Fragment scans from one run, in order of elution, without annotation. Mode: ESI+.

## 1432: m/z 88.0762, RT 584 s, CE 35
- very strong (over 70%): 72.0815
- weak (up to 10%): 51.4591; 52.1141; 54.8790; 59.6133; 64.0383; 70.0661

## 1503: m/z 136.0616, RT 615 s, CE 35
- very strong (over 70%): 136.0618
- weak (up to 10%): 54.9268; 91.0550; 124.1600

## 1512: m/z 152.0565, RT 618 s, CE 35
- very strong (over 70%): 109.0653; 126.0916
- strong (30 to 70%): 51.2045; 52.6509; 58.5929; 66.0084; 88.1698; 118.6361; 119.2776; 129.7361

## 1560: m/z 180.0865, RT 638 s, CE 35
- very strong (over 70%): 174.9855
- strong (30 to 70%): 64.9925; 111.0082; 162.0753

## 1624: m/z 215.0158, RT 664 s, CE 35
- very strong (over 70%): 56.3481; 122.1968; 215.0185
- strong (30 to 70%): 62.0969

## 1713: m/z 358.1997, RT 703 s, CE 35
- very strong (over 70%): 212.0950

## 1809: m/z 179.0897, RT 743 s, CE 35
- very strong (over 70%): 174.9854
- medium (10 to 30%): 64.0263; 81.1151; 173.0938

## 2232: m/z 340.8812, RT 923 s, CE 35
- very strong (over 70%): 128.9537
- weak (up to 10%): 234.9180

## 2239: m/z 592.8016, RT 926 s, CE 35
- very strong (over 70%): 128.9536
- medium (10 to 30%): 446.8466
- weak (up to 10%): 340.8828

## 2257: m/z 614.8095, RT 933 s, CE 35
- very strong (over 70%): 128.9536
- weak (up to 10%): 446.8447

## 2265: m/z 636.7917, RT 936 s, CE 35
- very strong (over 70%): 128.9537
- weak (up to 10%): 446.8472; 552.8122

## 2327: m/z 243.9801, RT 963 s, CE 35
- very strong (over 70%): 55.1735; 79.2740; 85.5418; 101.9433; 104.4574; 120.1629; 157.1371; 172.3930
- strong (30 to 70%): 62.4716; 76.3565

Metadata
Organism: Homo sapiens
Instrument: Thermo Q Exactive Orbitrap
Treatment: IL-2 and IL-15 stimulation
Material: primary NK cells from blood
Time: day 3
Data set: Primary human and mouse NK cell metabolomics
Repository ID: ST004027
